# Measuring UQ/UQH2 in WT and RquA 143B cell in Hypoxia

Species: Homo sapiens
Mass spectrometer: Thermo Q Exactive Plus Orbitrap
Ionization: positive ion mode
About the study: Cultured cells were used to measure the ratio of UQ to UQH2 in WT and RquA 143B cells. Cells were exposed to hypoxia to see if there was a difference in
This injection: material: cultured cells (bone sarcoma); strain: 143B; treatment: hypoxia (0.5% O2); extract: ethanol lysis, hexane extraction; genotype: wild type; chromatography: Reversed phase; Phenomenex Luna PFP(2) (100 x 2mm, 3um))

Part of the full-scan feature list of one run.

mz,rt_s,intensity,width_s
705.583,239,1.3e6,20
837.620,239,8.9e5,20
817.676,239,3.5e5,2
863.637,239,3.1e5,20
791.630,239,2.7e5,9
841.722,239,1.9e5,19
848.655,239,1.6e5,19
614.623,239,3.5e6,3
612.608,239,3.2e6,3
610.592,239,5.1e5,3
640.640,239,3.2e5,3
600.608,239,3.1e5,1
730.579,239,1.9e5,14
663.452,240,2.8e5,2
796.604,244,1.4e6,14
780.587,244,8.2e5,13
738.506,244,2.6e5,10
628.195,244,3.5e5,1
648.388,246,2.2e5,2
728.610,248,2.7e5,2
870.541,249,2.1e5,1
962.655,249,1.9e5,1
634.646,250,2.6e5,35
816.677,250,2.0e5,1
798.597,250,3.4e5,1
803.536,250,2.6e5,1
804.558,250,1.8e5,1
730.623,251,3.1e5,2
632.396,253,1.3e6,1
615.369,253,1.2e6,2
660.422,253,2.5e5,2
934.642,254,3.6e6,1
702.214,254,5.9e5,1
939.595,254,5.0e5,1
607.392,254,3.8e5,1
690.543,254,3.0e5,2
674.515,254,4.5e5,1
725.518,254,5.7e5,1
751.533,255,4.1e5,2
992.741,256,2.2e5,2
811.578,256,3.5e5,1
806.612,256,3.3e5,1
777.546,256,2.1e5,2
786.475,257,2.5e5,1
661.507,258,1.9e5,6
711.540,258,4.8e5,2
665.432,258,3.3e5,1
682.454,258,2.0e5,1
990.667,258,1.7e5,2
619.411,258,3.1e5,1
647.421,258,2.9e5,2
628.618,258,2.6e5,24
813.580,258,2.5e5,2
814.615,258,2.1e5,1
808.603,259,2.6e5,1
737.555,259,5.1e5,2
808.591,259,2.9e5,1
830.655,259,2.7e5,2
695.443,259,2.2e5,1
812.610,259,1.8e5,7
811.595,259,1.7e5,3
763.585,260,3.4e5,1
696.473,260,6.4e5,2
679.449,260,1.5e6,2
776.233,260,3.2e5,2
748.600,261,1.0e6,1
753.549,261,1.3e6,2
776.637,261,2.0e5,3
795.523,261,1.6e5,1
777.587,261,1.6e5,5
779.564,261,1.6e6,2
805.577,262,2.5e5,2
810.588,262,3.0e5,1
815.593,262,2.6e5,2
806.592,262,2.1e5,3
841.616,263,2.2e5,2
784.568,263,1.7e5,3
704.566,263,1.7e5,2
627.420,264,1.7e5,2
734.614,265,1.6e6,2
647.421,265,2.4e5,2
649.398,265,1.6e5,1
765.585,266,2.7e6,2
660.530,266,3.9e5,1
739.570,267,6.6e6,3
791.610,267,4.9e5,2
756.552,267,3.4e5,7
664.567,267,2.9e5,1
642.581,267,2.7e5,2
693.551,267,2.6e5,5
624.564,267,2.1e5,1
817.616,267,6.6e5,2
833.668,267,4.0e6,4
848.644,267,5.3e5,5
786.593,267,7.1e6,3
814.624,267,1.1e6,2
822.630,267,9.5e5,5
755.546,267,4.7e5,3
806.649,267,6.9e6,3
600.433,267,5.5e5,2
703.575,267,4.6e5,5
818.609,267,4.3e5,2
798.626,267,3.6e5,1
839.652,267,2.5e5,1
633.507,267,2.3e5,2
832.664,267,7.4e6,4
843.632,267,1.5e6,2
858.690,267,4.3e5,3
625.444,267,4.0e5,2
622.614,267,2.8e5,3
784.678,267,3.6e6,3
604.605,267,9.9e5,3
631.623,267,7.1e5,26
838.635,267,4.7e5,2
766.669,267,1.7e6,2
804.585,267,2.3e5,4
814.638,268,8.5e5,2
648.630,268,3.4e5,4
818.619,268,3.0e5,3
859.672,268,1.7e5,1
781.580,268,1.4e7,2
807.598,268,4.3e6,1
810.697,268,3.8e6,3
792.679,268,1.8e6,3
630.619,268,1.6e6,26
797.563,268,8.4e5,1
805.593,268,1.8e5,2
777.636,268,7.8e5,3
778.568,268,7.2e5,4
798.636,268,3.0e5,1
974.746,268,2.2e5,4
996.732,268,2.3e5,4
605.546,268,1.7e5,1
776.634,268,1.9e6,3
750.635,268,3.3e5,5
760.585,269,1.2e7,5
812.702,269,6.3e6,2
720.590,269,2.3e6,5
706.537,269,2.3e6,5
796.607,269,1.5e6,5
758.570,269,1.3e6,5
780.589,269,9.3e5,3
814.687,269,7.4e5,1
816.647,269,6.7e5,5
802.642,269,6.3e5,3
862.629,269,4.4e5,5
800.652,269,4.3e5,5
752.559,269,3.9e5,4
692.556,269,3.4e5,5
863.646,269,3.0e5,5
667.530,269,2.9e5,2
728.525,269,2.0e5,3
628.630,269,1.8e5,2
834.679,269,9.1e6,3
788.613,269,7.0e6,5
762.596,269,3.4e6,5
650.646,269,2.2e6,2
753.583,269,2.0e6,2
735.573,269,1.2e6,4
663.496,269,1.1e6,2
815.690,269,7.2e5,2
850.656,269,6.8e5,4
641.513,269,5.8e5,2
691.517,269,3.3e5,3
690.512,269,2.9e5,2
717.426,269,2.6e5,2
685.560,269,2.0e5,2
628.615,269,2.0e5,1
779.588,269,8.8e5,3
798.658,269,3.4e5,1
679.477,269,2.8e5,1
801.660,269,2.4e5,5
761.589,269,5.6e6,5
774.636,269,4.8e6,5
748.619,269,3.1e6,5
787.606,269,3.0e6,1
734.569,269,2.5e6,4
732.555,269,2.2e6,5
770.604,269,1.2e6,5
689.512,269,6.3e5,2
658.540,269,5.2e5,2
684.555,269,3.3e5,2
764.610,269,2.2e5,2
840.648,269,2.0e5,5
826.674,269,1.9e5,5
747.609,269,2.5e6,5
744.590,269,1.2e6,5
718.575,269,8.9e5,5
755.575,269,5.0e5,3
842.664,269,4.0e5,5
817.641,269,3.6e5,2
722.601,269,2.9e5,5
885.639,269,2.6e5,2
830.700,269,1.8e5,2
705.586,269,1.8e5,1
623.521,269,8.9e5,2
860.708,269,2.6e5,2
764.631,269,2.2e5,2
808.675,269,6.5e6,2
746.605,269,5.4e6,5
775.641,269,2.3e6,5
772.621,269,2.3e6,5
786.703,269,2.0e6,1
624.630,269,1.5e6,2
721.595,269,9.9e5,5
733.558,269,9.8e5,5
707.541,269,9.7e5,5
794.595,269,9.5e5,6
797.618,269,6.9e5,2
759.574,269,6.4e5,5
824.651,269,6.3e5,5
745.594,269,6.0e5,5
771.608,269,5.9e5,5
837.606,269,5.9e5,5
769.579,269,4.5e5,3
798.641,269,4.0e5,1
736.572,269,3.3e5,4
665.502,269,3.2e5,2
852.685,269,3.2e5,3
869.652,269,2.8e5,2
805.603,269,2.2e5,2
830.724,269,2.1e5,1
606.629,269,2.0e5,1
757.546,269,1.8e5,5
613.479,269,1.6e5,2
616.628,270,1.8e5,3
649.537,270,1.6e5,2
846.679,270,9.3e5,2
861.706,270,1.6e5,3
818.603,270,2.1e5,2
653.441,270,1.7e5,1
814.624,270,8.4e5,1
644.602,270,3.9e5,2
652.451,270,3.6e5,1
680.479,270,3.6e5,2
629.374,270,2.5e5,1
799.672,270,2.1e5,3
624.416,270,2.1e5,2
728.515,270,2.1e5,2
786.589,270,5.6e6,1
820.624,270,1.6e6,6
768.585,270,8.7e5,9
607.391,270,8.7e5,1
795.602,270,5.4e5,5
838.617,270,3.5e5,2
643.479,270,2.6e5,1
628.620,270,2.3e5,9
688.632,270,2.5e5,2
639.496,270,2.0e5,3
700.568,270,1.6e5,2
608.414,271,6.5e5,2
810.600,271,6.7e5,2
665.519,271,3.0e5,1
659.527,271,1.3e6,2
631.497,271,9.9e5,2
686.597,271,2.8e5,2
699.552,271,1.8e5,2
646.619,271,1.7e5,3
792.626,272,2.7e5,1
604.603,272,1.9e5,1
793.614,272,5.1e5,3
616.640,272,2.7e5,5
661.437,273,2.7e5,2
767.600,273,1.3e6,3
692.512,273,2.8e5,1
647.459,273,1.4e6,2
960.771,273,3.1e5,2
644.596,274,2.8e5,3
626.589,274,2.6e5,2
666.576,274,2.3e5,2
627.455,275,9.3e5,2
808.587,275,3.7e5,4
622.502,275,1.9e5,2
860.697,275,4.0e5,2
838.733,275,1.9e5,2
916.746,275,3.2e5,2
616.631,275,2.4e5,1
834.681,276,2.8e6,4
836.703,276,4.0e5,1
850.656,276,3.6e5,4
651.553,276,6.3e5,2
812.702,277,1.8e6,5
794.698,277,9.4e5,5
851.658,277,2.2e5,4
872.719,277,3.1e5,2
623.386,277,4.1e5,2
813.704,278,1.0e6,5
795.700,278,5.6e5,4
836.574,278,2.3e5,3
732.575,279,3.9e5,1
607.391,279,2.9e6,2
666.462,279,1.7e6,3
663.219,279,5.6e5,3
766.552,279,1.8e5,2
763.578,279,3.7e5,4
792.597,279,3.2e5,4
663.757,279,2.2e5,2
663.454,279,9.0e7,3
680.479,279,1.5e7,3
685.434,279,7.4e6,2
701.409,279,2.0e6,2
608.394,279,1.3e6,2
663.689,279,5.8e5,3
808.589,279,3.2e5,2
764.564,279,2.9e5,3
722.507,279,2.1e5,3
833.653,279,1.9e5,2
732.940,279,1.8e5,2
708.511,279,5.7e6,5
736.542,279,5.2e6,3
726.461,279,9.9e5,2
731.490,279,6.5e5,4
732.556,279,3.4e5,2
663.153,279,1.9e5,3
750.520,279,8.0e5,4
852.668,282,1.7e5,5
836.704,282,1.6e6,4
616.637,282,3.0e5,7
814.723,282,1.1e6,4
652.661,282,3.5e5,4
794.693,282,3.4e5,3
838.719,282,2.5e5,2
816.706,282,1.9e5,3
795.627,282,3.9e5,3
821.629,282,4.1e5,4
790.624,282,3.8e5,3
797.612,282,3.4e5,5
617.507,282,3.1e5,2
655.560,282,1.9e5,2
848.691,283,2.2e5,4
798.639,283,2.2e5,3
824.655,283,1.7e5,4
628.603,283,3.5e6,2
763.600,283,4.7e5,4
646.613,283,3.4e6,2
820.619,283,6.3e5,4
721.597,283,4.3e5,4
634.641,283,2.2e5,4
611.598,283,2.0e5,9
800.652,283,1.9e5,3
668.595,283,2.1e6,2
602.588,283,1.8e6,3
620.599,283,1.5e6,4
775.640,283,9.3e5,4
732.557,283,8.8e5,4
796.608,283,7.1e5,4
810.595,283,5.8e5,8
794.597,283,2.9e5,5
809.581,283,2.8e5,6
642.578,283,9.4e5,3
621.602,284,7.0e5,3
616.553,284,4.4e5,1
616.564,284,4.5e5,2
640.643,286,2.2e5,18
615.630,286,9.1e5,34
616.649,286,3.1e5,1
679.584,287,6.1e5,3
656.594,289,3.7e5,5
616.607,289,7.9e5,5
634.615,289,7.8e5,5
610.613,291,4.4e5,3
608.597,292,4.4e5,3
840.738,292,2.3e5,6
862.720,292,4.3e5,7
603.522,292,3.8e5,4
750.408,293,5.8e5,4
645.540,293,1.7e5,2
647.459,293,7.7e6,2
820.619,293,6.1e5,4
808.581,293,5.5e5,7
794.592,293,3.3e5,5
814.636,293,3.0e5,2
836.619,293,3.0e5,4
776.652,293,2.3e5,4
798.641,293,1.9e5,4
812.615,293,2.2e5,4
824.654,293,1.6e5,4
619.527,293,2.5e5,2
837.626,293,1.9e5,4
864.731,293,1.7e5,5
814.617,294,2.8e5,3
636.629,294,2.7e5,5
670.610,294,3.9e6,3
610.185,294,2.7e6,2
630.619,295,6.7e6,5
686.586,295,2.5e5,3
648.629,295,6.4e6,4
674.643,296,2.5e5,4
656.635,296,1.9e5,5
610.608,297,3.9e5,9
622.614,298,3.0e6,4
644.594,298,8.4e5,4
604.604,298,3.3e6,4
645.597,298,3.6e5,4
616.638,298,2.9e5,11
640.642,298,2.1e5,74
611.608,298,1.9e5,11
650.645,302,3.2e6,4
662.646,303,3.4e5,5
663.641,303,1.7e5,5
